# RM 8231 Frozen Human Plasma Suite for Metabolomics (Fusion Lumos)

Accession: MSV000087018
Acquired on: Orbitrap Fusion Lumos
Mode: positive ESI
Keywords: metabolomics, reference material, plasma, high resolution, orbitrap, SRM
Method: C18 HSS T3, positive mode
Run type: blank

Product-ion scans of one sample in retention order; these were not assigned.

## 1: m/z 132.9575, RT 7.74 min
56.9418  6
68.9816  42
72.9365  4
86.9920  70
91.0233  5
104.9070  8
105.0025  100
105.0691  7
119.0181  17
123.0130  16

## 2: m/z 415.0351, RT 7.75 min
61.0099  3
73.0460  66
91.0565  90
107.9657  5
313.2029  9
326.9647  7
331.2122  5
344.9748  100
399.0061  3
415.0344  22

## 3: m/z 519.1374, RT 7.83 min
73.0461  20
91.0565  21
149.0438  21
167.0543  40
239.0939  9
281.0501  11
299.0605  100
344.9754  23
359.0272  10
415.0349  8

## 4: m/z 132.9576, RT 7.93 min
56.9418  7
68.9816  45
72.9365  5
86.9920  74
91.0232  5
104.9070  9
105.0025  100
105.0690  7
119.0180  17
123.0130  16

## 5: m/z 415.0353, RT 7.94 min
61.0097  4
73.0460  63
80.9471  3
91.0564  94
107.9659  5
313.2039  6
326.9657  6
344.9747  100
345.0235  3
415.0353  23

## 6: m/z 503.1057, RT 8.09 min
73.0462  45
91.0566  48
107.9660  28
149.0439  40
167.0544  94
168.0551  30
299.0604  82
300.0613  100
344.9752  21
345.9753  34

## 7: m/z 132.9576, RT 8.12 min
56.9418  7
68.9816  47
72.9365  4
86.9920  76
91.0233  5
104.9070  9
105.0025  100
105.0690  7
119.0180  17
123.0130  16

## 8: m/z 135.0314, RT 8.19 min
56.9643  46
70.9796  11
79.0535  3
84.9589  100
88.9898  8
102.9694  13
107.0001  7
120.9798  2

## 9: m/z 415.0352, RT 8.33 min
61.0101  3
73.0460  69
91.0564  97
107.9657  7
313.2032  10
326.9660  8
331.2134  4
344.9748  100
345.0238  3
415.0352  21

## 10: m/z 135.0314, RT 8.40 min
56.9643  46
70.9796  12
79.0535  3
84.9589  100
88.9898  9
102.9694  13
107.0001  8
120.9798  2

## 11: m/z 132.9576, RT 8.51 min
56.9417  6
68.9815  45
72.9365  3
86.9919  75
91.0232  5
104.9069  8
105.0024  100
105.0690  6
119.0179  17
123.0129  16

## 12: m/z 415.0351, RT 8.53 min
61.0099  2
73.0460  70
80.9469  4
91.0564  96
107.9657  7
313.2032  9
326.9655  7
331.2131  6
344.9747  100
415.0350  22

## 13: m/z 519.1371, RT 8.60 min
73.0465  20
91.0569  25
149.0441  19
167.0547  43
239.0938  10
281.0504  10
299.0604  100
344.9749  21
359.0259  9
415.0346  10

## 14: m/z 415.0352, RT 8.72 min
61.0100  3
73.0460  63
80.9469  4
91.0564  89
107.9657  7
313.2027  9
326.9673  4
331.2134  6
344.9749  100
415.0353  20

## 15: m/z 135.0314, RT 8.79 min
56.9643  47
70.9797  13
79.0536  3
84.9590  100
88.9898  9
102.9695  13
107.0001  9
120.9799  2

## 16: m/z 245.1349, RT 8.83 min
55.0539  8
56.9643  13
69.0693  8
84.9591  12
105.0692  8
107.0847  9
119.0846  8
147.1158  9
185.0286  8
245.1347  100

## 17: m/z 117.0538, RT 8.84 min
56.9643  89
84.9590  100
102.9695  11

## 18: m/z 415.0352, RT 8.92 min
61.0099  3
73.0460  65
91.0564  91
107.9658  6
313.2025  9
326.9659  6
331.2130  5
344.9256  3
344.9746  100
415.0344  22

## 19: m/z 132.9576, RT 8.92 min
56.9417  7
68.9815  46
72.9365  4
86.9919  76
91.0232  5
104.9069  8
105.0024  100
105.0690  7
119.0180  18
123.0129  16

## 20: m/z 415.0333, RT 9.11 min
73.0460  68
91.0564  95
107.9658  7
313.2033  9
326.9659  9
331.2132  6
344.9749  100
345.0238  3
399.0064  4
415.0352  19

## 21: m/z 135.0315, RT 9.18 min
56.9643  50
70.9797  16
79.0536  3
84.9590  100
88.9899  11
95.0484  2
102.9694  12
107.0001  9
120.9799  3

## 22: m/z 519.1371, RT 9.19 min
73.0462  43
91.0566  43
107.9659  46
149.0440  26
167.0542  59
264.2671  24
299.0602  90
300.0611  100
344.9746  25
345.9755  31

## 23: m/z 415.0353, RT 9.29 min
73.0460  65
80.9473  4
91.0565  98
107.9659  6
313.2032  9
326.9654  6
331.2151  4
344.9748  100
345.0242  3
415.0352  21

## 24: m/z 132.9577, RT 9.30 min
56.9417  6
68.9815  48
86.9919  76
91.0232  5
101.0075  4
104.9069  8
105.0024  100
105.0690  6
119.0180  18
123.0129  15

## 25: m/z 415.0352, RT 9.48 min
61.0100  3
73.0460  65
80.9470  3
91.0564  99
107.9658  8
313.2032  8
326.9651  7
331.2141  5
344.9748  100
415.0349  20

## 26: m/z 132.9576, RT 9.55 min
56.9418  5
68.9816  45
86.9920  77
91.0233  5
101.0076  4
104.9070  8
105.0025  100
105.0690  6
119.0181  19
123.0130  16

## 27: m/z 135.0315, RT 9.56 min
56.9643  54
70.9796  18
79.0535  3
84.9589  100
88.9898  11
95.0483  2
102.9694  13
107.0001  10
120.9799  2

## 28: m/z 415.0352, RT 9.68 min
73.0460  66
80.9469  6
91.0564  93
107.9658  8
313.2025  11
326.9661  6
331.2157  3
344.9748  100
345.0240  3
415.0351  23

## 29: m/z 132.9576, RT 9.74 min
56.9417  5
68.9815  47
72.9365  4
86.9919  76
91.0232  5
104.9069  8
105.0024  100
105.0690  6
119.0180  19
123.0129  16

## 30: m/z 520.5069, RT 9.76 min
73.0461  35
91.0566  47
107.9659  38
149.0439  26
167.0545  72
264.2672  21
299.0605  100
300.0611  96
301.0586  41
345.9761  24

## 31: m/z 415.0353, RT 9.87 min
73.0460  62
80.9472  3
91.0564  97
107.9657  8
295.1921  3
313.2042  9
326.9659  7
331.2133  3
344.9746  100
415.0343  22

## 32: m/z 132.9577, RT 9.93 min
56.9418  6
68.9816  47
72.9365  4
86.9920  77
91.0232  5
104.9070  8
105.0025  100
105.0690  7
119.0181  19
123.0130  15

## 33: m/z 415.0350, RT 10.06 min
61.0099  4
73.0460  64
80.9471  5
91.0564  88
107.9658  8
313.2029  11
326.9655  8
331.2149  5
344.9748  100
415.0351  25

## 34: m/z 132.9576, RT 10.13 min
56.9417  7
68.9815  47
86.9920  74
91.0232  5
101.0076  4
104.9069  7
105.0024  100
105.0690  7
119.0180  18
123.0129  15

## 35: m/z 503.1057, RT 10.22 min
73.0463  25
91.0567  26
149.0440  28
167.0545  59
239.0935  14
281.0507  10
299.0602  100
344.9748  29
359.0265  13
415.0345  15

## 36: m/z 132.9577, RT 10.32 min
56.9418  6
68.9816  46
86.9920  76
91.0232  5
101.0076  4
104.9070  8
105.0024  100
105.0690  6
119.0180  19
123.0130  16

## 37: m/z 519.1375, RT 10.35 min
73.0461  18
91.0565  25
149.0437  22
167.0543  44
225.0420  9
239.0935  9
281.0499  11
299.0605  100
344.9752  25
359.0273  9

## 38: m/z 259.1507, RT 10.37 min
56.9643  49
84.9591  96
85.9956  37
109.0721  39
183.9474  100
186.9343  74

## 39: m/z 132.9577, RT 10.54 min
56.9418  6
68.9816  47
86.9920  79
91.0233  5
101.0076  4
104.9070  9
105.0025  100
105.0691  7
119.0181  19
123.0130  15

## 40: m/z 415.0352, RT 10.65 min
73.0460  66
80.9468  4
91.0565  91
107.9657  9
313.2031  9
326.9650  8
331.2138  6
344.9749  100
399.0025  4
415.0354  24

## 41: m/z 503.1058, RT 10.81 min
73.0461  38
91.0566  41
107.9660  31
149.0439  38
167.0543  67
168.0550  29
299.0603  68
300.0609  100
345.9753  31
416.0346  19

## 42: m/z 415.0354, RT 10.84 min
61.0098  4
73.0460  69
80.9473  4
91.0564  100
107.9658  10
313.2030  11
326.9659  7
331.2136  6
344.9748  98
415.0347  25

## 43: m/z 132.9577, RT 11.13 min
56.9417  6
68.9815  47
72.9365  4
86.9920  76
91.0232  5
104.9070  9
105.0024  100
105.0690  7
119.0180  19
123.0130  16

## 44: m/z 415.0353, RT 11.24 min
61.0099  3
73.0460  71
80.9470  8
91.0564  98
107.9657  9
313.2034  13
326.9650  7
331.2143  6
344.9747  100
415.0351  25

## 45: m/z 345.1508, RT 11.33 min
67.0538  9
73.0459  12
84.9590  100
102.9693  19
223.9291  10
284.9194  28
302.9284  35

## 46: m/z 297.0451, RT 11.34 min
73.0462  6
84.9589  28
98.9746  5
102.9696  4
189.0063  6
266.9987  18
283.0293  100
285.0103  4
285.0450  42
297.0449  98

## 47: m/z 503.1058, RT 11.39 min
73.0465  25
91.0570  29
149.0443  29
167.0548  69
239.0939  18
281.0508  11
299.0605  100
344.9749  31
359.0268  13
415.0343  17

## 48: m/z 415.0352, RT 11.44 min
73.0461  74
75.0254  4
80.9470  5
91.0565  99
107.9657  9
313.2035  15
326.9645  5
331.2143  4
344.9750  100
415.0354  21

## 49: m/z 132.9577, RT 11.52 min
56.9417  5
68.9815  44
86.9919  73
91.0232  5
101.0076  4
104.9069  8
105.0024  100
105.0690  6
119.0180  18
123.0129  14

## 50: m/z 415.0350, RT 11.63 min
61.0098  4
73.0460  67
80.9470  6
91.0564  100
107.9658  9
313.2033  11
326.9651  6
331.2133  5
344.9746  100
415.0347  24

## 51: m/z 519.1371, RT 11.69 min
73.0463  21
91.0568  24
149.0441  21
167.0546  42
239.0936  10
281.0504  12
283.0289  7
299.0600  100
344.9742  21
415.0341  10

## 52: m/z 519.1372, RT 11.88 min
73.0462  18
91.0566  25
149.0438  20
167.0543  44
239.0935  9
281.0503  11
299.0603  100
344.9749  23
359.0267  10
415.0351  11

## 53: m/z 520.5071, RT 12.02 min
73.0462  50
91.0567  46
107.9660  34
149.0441  30
167.0545  74
264.2670  21
299.0608  98
300.0613  100
301.0584  50
345.9756  30

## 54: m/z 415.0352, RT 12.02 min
61.0100  4
73.0460  66
80.9470  10
91.0565  98
105.0721  3
107.9658  18
313.2035  5
326.9654  8
344.9748  100
415.0351  23

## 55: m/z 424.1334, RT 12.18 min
107.9658  14
142.9375  51
273.9918  2
339.1559  100

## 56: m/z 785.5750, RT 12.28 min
60.0802  4
86.0957  15
87.0991  4
124.9989  8
184.0725  100
185.0758  35
186.0769  24
187.0802  3

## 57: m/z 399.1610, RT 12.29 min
57.0695  13
81.0692  16
83.0848  9
95.0848  11
97.0642  7
109.1003  6
139.0734  7
181.0832  6
371.1921  7
399.1616  100

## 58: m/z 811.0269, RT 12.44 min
60.0803  3
71.0723  2
86.0956  24
104.1062  4
124.9989  10
163.0145  2
184.0724  100
185.0756  5
478.3284  3
526.3291  4

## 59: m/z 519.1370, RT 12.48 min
73.0460  24
91.0563  24
149.0436  21
167.0542  38
239.0938  10
281.0491  11
283.0293  8
299.0600  100
344.9746  31
415.0341  11

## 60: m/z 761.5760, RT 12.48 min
60.0802  5
86.0957  15
87.0992  5
98.9832  2
124.9989  10
162.9548  8
184.0724  100
185.0756  35
186.0769  26
187.0807  4

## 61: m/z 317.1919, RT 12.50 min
77.0508  7
77.0558  6
81.0693  6
95.0850  6
112.8968  6
189.0538  10
285.1659  7
317.1919  100

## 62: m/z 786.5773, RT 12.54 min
60.0803  4
86.0956  17
87.0990  6
124.9989  10
127.0031  3
184.0724  100
185.0756  43
186.0769  45
187.0801  9

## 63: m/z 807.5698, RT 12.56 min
60.0802  3
71.0724  2
86.0956  18
87.0990  2
124.9989  10
146.9807  7
184.0724  100
185.0757  12
624.4951  3

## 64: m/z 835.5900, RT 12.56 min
60.0802  4
86.0957  18
87.0990  5
124.9989  10
184.0724  100
185.0757  30
186.0768  20

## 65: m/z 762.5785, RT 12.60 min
60.0802  3
86.0957  18
87.0991  6
120.9652  5
124.9990  7
164.0074  5
184.0725  100
185.0757  41
186.0770  42
187.0801  10

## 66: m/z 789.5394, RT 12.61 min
81.0695  4
86.0957  39
124.9988  13
184.0723  100
185.0755  8
478.3242  6

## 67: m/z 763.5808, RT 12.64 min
86.0956  24
87.0988  7
124.9989  8
130.8910  4
164.0074  10
184.0721  100
185.0756  51
186.0767  63
187.0801  20
188.0824  7

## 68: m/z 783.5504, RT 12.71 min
60.0802  3
86.0956  13
124.9989  8
184.0724  100
185.0756  11

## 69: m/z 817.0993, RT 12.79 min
60.0803  3
71.0727  3
86.0956  14
110.1035  3
124.9988  8
168.9188  3
184.0724  100
185.0755  13
291.0297  3
672.9881  3

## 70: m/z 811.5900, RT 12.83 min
60.0802  3
86.0956  15
87.0990  2
124.9989  9
184.0724  100
185.0757  15
186.0768  11

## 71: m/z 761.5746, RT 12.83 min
60.0802  3
86.0956  13
87.0990  4
124.9989  7
184.0724  100
185.0756  36
186.0768  26
187.0800  3

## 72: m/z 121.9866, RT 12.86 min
57.9343  100
58.9422  2
59.9400  5
66.0413  4
67.0537  3
79.0537  4
80.0487  3
94.0643  6
107.0720  3
107.9707  19

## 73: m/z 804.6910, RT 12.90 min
60.0802  3
86.0956  18
124.9989  6
126.0025  3
146.9805  7
184.0724  100
185.0755  26
186.0769  17
187.9774  3
621.4891  3

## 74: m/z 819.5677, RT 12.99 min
71.0722  5
86.0957  37
124.9989  12
147.0146  6
163.0147  8
181.0256  4
184.0725  100
244.9915  5
526.3297  9
552.3458  5

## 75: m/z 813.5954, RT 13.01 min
86.0957  20
87.0988  7
120.9652  26
124.9988  11
164.0073  19
184.0724  100
185.0755  34
186.0767  30
187.0796  7
672.5029  11

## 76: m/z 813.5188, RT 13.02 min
86.0956  18
95.0846  4
120.9652  23
124.9991  8
164.0073  19
184.0724  100
185.0757  26
186.0767  26
187.0799  7
672.5023  11

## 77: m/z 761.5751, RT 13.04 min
60.0803  4
86.0956  15
87.0990  3
124.9990  8
184.0724  100
185.0758  22
186.0769  17
187.0802  2
369.2100  4

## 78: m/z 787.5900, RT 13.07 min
60.0802  4
86.0957  16
87.0990  4
120.9652  8
124.9989  8
164.0074  9
184.0724  100
185.0757  31
186.0769  22
647.5035  4

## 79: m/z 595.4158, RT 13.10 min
73.0458  4
86.0959  11
124.9990  5
142.9592  4
184.0722  100
185.0753  20
236.9964  4

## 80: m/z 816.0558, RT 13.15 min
60.0803  3
71.0723  2
86.0957  21
104.1060  2
124.9989  10
184.0724  100
185.0756  10

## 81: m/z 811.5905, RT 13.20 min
60.0802  4
86.0956  17
87.0990  4
124.9989  9
184.0724  100
185.0757  30
186.0769  22
187.0803  2

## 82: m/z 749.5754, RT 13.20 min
60.0804  4
79.0536  2
86.0956  13
87.0990  4
124.9990  7
146.9809  17
184.0725  100
185.0758  32
186.0769  25
187.0797  3

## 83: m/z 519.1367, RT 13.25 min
73.0461  22
91.0566  26
149.0443  14
167.0546  50
239.0933  10
281.0503  10
299.0605  100
344.9755  28
359.0272  10
415.0349  12

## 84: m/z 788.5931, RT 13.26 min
86.0957  19
87.0990  6
120.9652  23
124.9989  10
164.0073  23
184.0723  100
185.0755  38
186.0768  37
187.0799  7
647.4982  9

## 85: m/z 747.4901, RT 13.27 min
60.0803  3
86.0957  11
124.9990  6
146.9809  7
184.0724  100
185.0758  14

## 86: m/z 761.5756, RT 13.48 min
60.0803  2
86.0956  14
87.0991  4
124.9988  7
184.0723  100
185.0757  29
186.0768  17
343.1938  3
475.2117  7

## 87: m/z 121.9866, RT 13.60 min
53.0382  3
57.9343  100
58.9422  2
59.9400  6
67.0536  3
79.0536  4
94.0643  7
95.0485  3
107.0721  3
107.9707  16

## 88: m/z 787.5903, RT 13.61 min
60.0803  3
86.0957  14
87.0990  4
124.9990  7
184.0724  100
185.0757  33
186.0770  24
187.0800  2

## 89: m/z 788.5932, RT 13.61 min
60.0803  3
86.0956  15
87.0990  5
120.9652  2
124.9989  8
127.0032  3
184.0724  100
185.0757  36
186.0769  36
187.0800  8

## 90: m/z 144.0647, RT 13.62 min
56.0490  80
69.0693  70
70.0645  74
84.0436  44
88.0386  94
98.0592  100
98.0956  72
115.0532  29
116.1060  26
144.0647  53

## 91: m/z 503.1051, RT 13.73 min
73.0461  24
86.0954  14
91.0566  21
149.0438  26
167.0545  67
281.0505  11
299.0606  100
344.9749  29
359.0262  13
415.0371  15

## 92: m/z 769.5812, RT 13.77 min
60.0805  3
81.0698  2
86.0957  20
87.0993  4
124.9989  10
184.0724  100
185.0758  29
186.0769  22
187.0798  4
472.1394  2

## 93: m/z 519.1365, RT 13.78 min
73.0462  22
91.0567  30
149.0441  24
167.0546  49
239.0945  10
281.0509  11
299.0605  100
344.9754  29
359.0288  11
415.0367  14

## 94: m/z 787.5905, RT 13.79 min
60.0803  4
86.0957  17
87.0991  5
124.9990  8
184.0724  100
185.0757  31
186.0769  21
187.0800  3

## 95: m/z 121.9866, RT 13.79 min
53.0382  2
57.9343  100
59.9400  5
67.0536  2
79.0535  4
94.0644  6
107.0721  4
107.9707  18

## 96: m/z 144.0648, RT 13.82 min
56.0490  70
69.0693  80
70.0645  70
84.0437  39
88.0386  97
98.0592  100
98.0956  77
126.0542  27
129.9947  34
144.0649  54

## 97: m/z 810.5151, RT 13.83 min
60.0803  3
86.0957  12
87.0991  3
124.9990  7
184.0724  100
185.0756  23
186.0769  9

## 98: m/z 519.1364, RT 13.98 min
73.0461  27
91.0565  30
149.0438  17
167.0544  46
239.0941  11
281.0497  10
299.0603  100
344.9751  25
359.0272  9
415.0355  11

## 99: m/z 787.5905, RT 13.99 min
60.0803  4
86.0957  15
87.0990  3
124.9989  8
184.0724  100
185.0757  22
186.0770  14
367.1947  3

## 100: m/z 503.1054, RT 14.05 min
73.0462  24
86.0959  18
91.0566  24
149.0441  26
167.0546  63
239.0939  14
299.0605  100
344.9757  29
359.0284  11
415.0365  19
